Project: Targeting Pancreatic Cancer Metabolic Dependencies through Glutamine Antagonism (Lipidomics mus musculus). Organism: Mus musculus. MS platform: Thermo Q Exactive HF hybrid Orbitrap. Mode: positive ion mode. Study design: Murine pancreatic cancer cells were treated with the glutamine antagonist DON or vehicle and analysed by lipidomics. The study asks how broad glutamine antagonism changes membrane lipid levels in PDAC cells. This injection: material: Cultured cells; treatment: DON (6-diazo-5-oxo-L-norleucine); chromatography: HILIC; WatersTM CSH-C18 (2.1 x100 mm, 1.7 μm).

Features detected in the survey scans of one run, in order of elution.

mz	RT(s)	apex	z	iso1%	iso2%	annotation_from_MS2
754.5712	917	3.3e5	1	45	-
787.6675	918	7.3e6	1	52	13
809.6492	918	2.1e6	1	48	12
548.5029	918	1.1e6	1	37	8
816.6460	918	7.0e5	1	48	14
842.6613	918	6.2e5	1	53	17
527.5026	918	4.5e5	1	42	-
549.4850	918	2.7e5	1	40	-
894.6268	918	2.5e5	1	53	-
509.4919	918	2.3e5	1	43	-
553.5181	920	1.2e6	1	38	9
575.5000	920	7.6e5	1	36	-
646.5761	920	6.1e5	1	48	9
629.5494	920	5.5e5	1	41	-
651.5314	920	4.8e5	1	45	10
687.6022	920	2.9e5	1	50	-
625.5156	920	2.8e5	1	46	-
586.5395	921	8.3e5	1	43	-
591.4949	921	5.2e5	1	35	-
535.5076	921	4.7e5	1	37	6
551.5024	921	2.5e5	1	28	-
662.5711	922	1.0e6	1	39	8
667.5263	922	5.1e5	1	45	-
758.6049	922	2.6e5	1	55	14
612.5556	923	4.8e6	1	40	8
617.5106	923	2.3e6	1	43	9
577.5182	923	7.2e5	1	32	-
653.5819	923	6.2e5	1	39	11
603.5341	925	3.8e5	1	43	-
638.5713	926	4.1e6	1	44	9	DG 36:2, C39H72O5 [M+NH4]+
643.5263	926	2.1e6	1	42	9
679.5978	926	6.4e5	1	43	9
698.2541	928	2.6e6	1	69	44
550.6278	928	1.2e6	1	40	7
810.6805	928	7.9e5	1	55	15
579.5339	928	5.7e5	1	40	8
601.5160	928	4.6e5	1	45	-
739.2806	928	3.9e5	1	61	36
596.5605	928	2.5e5	1	46	-
815.6985	929	1.4e6	1	54	15	SM 42:1;O2, C47H95N2O6P [M+H]+
832.6621	929	9.1e5	1	56	15
837.6803	929	3.9e5	1	55	-
806.6466	930	1.6e6	1	46	13
784.6650	930	1.4e6	1	51	-
566.5500	932	9.6e6	1	40	9
624.6033	932	8.3e6	1	42	9
653.6548	932	2.0e6	1	45	-
667.6705	932	1.6e6	1	44	-
588.5317	932	1.5e6	1	38	-
789.6832	932	1.2e6	1	51	-
811.6650	932	3.3e5	1	50	-
628.6019	933	6.2e5	1	45	11
641.5706	933	2.8e5	-	-	-
663.5528	933	2.8e5	-	-	-
658.5975	933	2.5e5	-	-	-
646.6128	935	1.6e6	1	48	10
668.5945	935	1.2e6	1	44	11
704.6654	935	1.0e6	1	45	13
801.6832	936	8.6e5	1	49	-
620.5973	936	8.1e5	1	41	9
642.5786	936	6.8e5	1	42	9
678.6503	936	5.1e5	1	47	11
602.5865	936	3.7e5	1	41	-
823.6650	936	2.6e5	1	49	-
664.5870	939	5.5e5	1	45	10
669.5422	939	3.0e5	1	50	-
776.6516	940	6.9e5	1	48	16
802.6672	941	1.2e6	1	50	12
828.6830	941	5.2e5	1	56	16
808.6623	943	3.3e5	1	47	-
786.6807	943	2.7e5	-	-	-
626.5711	943	2.3e5	1	47	-
832.2394	944	2.6e6	1	83	70
873.2657	944	1.8e6	1	80	65
648.6283	947	2.6e5	1	45	12
664.5870	949	1.1e6	1	43	-
669.5422	949	6.4e5	1	44	-
580.5655	949	2.5e5	1	43	-
638.6191	949	2.3e5	1	48	-
841.7142	951	3.9e5	1	53	14
760.6206	951	2.7e5	1	48	14
815.6992	953	7.7e6	1	54	15	SM 42:1;O2, C47H95N2O6P [M+H]+
837.6804	953	2.4e6	1	52	13
922.6582	953	4.1e5	1	52	-
772.2727	956	1.6e6	1	70	51
555.5339	956	7.7e5	1	38	-
577.5160	956	5.2e5	1	39	-
813.2995	956	4.3e5	1	75	59
537.5234	956	3.5e5	1	39	-
581.5495	957	3.9e6	1	43	8
603.5316	957	2.4e6	1	41	6
563.5389	957	1.4e6	1	43	9
639.6028	957	8.7e5	1	36	7
614.5712	957	4.3e5	1	35	7
619.5265	957	2.4e5	1	38	-
640.5870	959	3.3e6	1	44	9
645.5418	959	1.6e6	1	42	9
607.5653	959	1.3e6	1	41	10
629.5473	959	8.0e5	1	40	7
598.5762	959	7.7e5	1	40	9
666.6026	959	6.3e5	1	42	7
681.6131	959	5.5e5	1	39	-
624.5920	959	5.4e5	1	42	7
589.5543	959	4.0e5	1	44	-
665.6183	959	4.0e5	1	34	11
605.5497	959	3.5e5	1	45	-
806.6201	959	3.5e5	1	56	16
671.5576	959	2.9e5	1	44	12
763.5527	960	4.5e5	1	50	13
705.4996	960	3.7e5	1	52	14
792.6043	960	2.8e5	1	60	17
785.6179	961	2.6e5	1	60	-
812.6965	963	1.9e6	1	53	16	HexCer 42:1;O2, C48H93NO8 [M+H]+
834.6779	963	1.8e6	1	51	16
794.6856	963	2.8e5	-	-	-
648.6285	964	3.8e6	1	47	10
706.6812	964	2.4e6	1	51	11
670.6101	964	2.2e6	1	45	11
630.6178	964	1.5e6	1	46	-
817.7146	964	6.3e5	1	53	15
594.5815	966	3.8e6	1	42	9
652.6345	966	3.3e6	1	44	9
681.6861	966	8.1e5	1	46	-
695.7017	966	6.7e5	1	50	-
616.5634	966	4.2e5	-	-	-
622.6129	967	1.6e6	1	51	11
644.5949	967	1.0e6	1	44	-
906.2583	967	1.0e6	1	80	67
680.6658	967	9.9e5	1	44	-
947.2847	967	7.7e5	1	88	71
604.6021	967	7.2e5	1	43	-
804.6833	971	2.7e5	1	55	16
830.6989	972	2.7e5	1	53	15
650.6445	975	1.2e6	1	49	11
672.6262	975	6.0e5	1	46	10
708.6973	975	5.3e5	1	51	12
846.2918	978	8.9e5	1	82	65
624.6286	978	6.5e5	1	44	8
887.3183	978	4.0e5	1	76	58
646.6106	978	3.1e5	1	40	-
682.6816	978	2.6e5	1	50	-
814.6703	980	2.0e6	1	62	19
819.6251	980	8.5e5	1	60	16
855.6961	980	5.1e5	1	62	18
636.6288	981	2.3e5	1	43	-
843.7309	983	2.4e5	1	59	-
980.2775	985	2.4e5	1	88	84
609.5814	989	6.1e5	1	42	9
583.5655	989	2.6e5	1	44	-
631.5632	990	4.3e5	1	43	8
650.6443	996	2.4e6	1	47	11
708.6971	996	1.9e6	1	50	12
672.6261	996	1.6e6	1	47	10
632.6336	996	1.0e6	1	47	-
920.3106	997	3.3e5	1	85	72
853.6808	1005	3.5e6	1	62	20
812.6545	1005	2.8e6	1	60	19
795.6280	1005	7.2e5	1	59	17
652.6599	1005	6.4e5	1	44	10
817.6093	1005	5.8e5	1	62	20
882.7321	1005	3.9e5	1	62	21
710.7128	1005	3.1e5	1	43	-
674.6416	1007	2.9e5	1	46	-
721.4774	1013	3.4e5	1	50	11
921.7434	1042	2.4e5	1	69	25
766.6911	1044	5.9e5	1	50	15
833.7332	1044	5.5e5	1	58	16
807.7175	1044	3.8e5	1	51	18
792.7068	1045	8.2e5	1	53	16
859.7488	1047	4.0e5	1	62	18
818.7224	1048	5.7e5	1	59	17
894.7534	1052	3.3e5	1	65	-
920.7690	1052	3.0e5	1	64	-
844.7380	1056	3.2e5	1	55	-
870.7536	1060	2.6e5	1	65	-
896.7692	1060	2.6e5	1	60	-
820.7383	1065	3.4e6	1	58	17	TG 48:2, C51H94O6 [M+NH4]+
794.7227	1065	2.0e6	1	53	16
861.7644	1065	1.9e6	1	58	20
835.7490	1065	1.1e6	1	58	15
768.7069	1065	4.7e5	1	55	13
825.6933	1065	3.7e5	1	57	18
890.8156	1065	3.4e5	1	64	23
904.8316	1065	2.9e5	1	58	20
809.7336	1065	2.4e5	1	48	-
799.6779	1065	2.3e5	1	53	-
846.7536	1066	2.5e6	1	59	18	TG 50:3, C53H96O6 [M+NH4]+
887.7800	1066	1.4e6	1	61	21
851.7090	1066	3.2e5	1	53	12
916.8314	1066	2.2e5	1	61	-
872.7690	1069	8.7e5	1	58	-
948.7997	1070	5.0e5	1	64	26
913.7957	1070	4.8e5	1	62	-
989.8266	1070	2.7e5	1	68	28
922.7840	1071	4.3e5	1	67	-
963.8107	1071	2.5e5	1	74	-
868.7952	1071	2.4e5	1	64	-
898.7845	1074	3.2e5	1	65	-
860.7691	1075	3.8e5	-	-	-
808.7379	1075	3.1e5	1	59	17
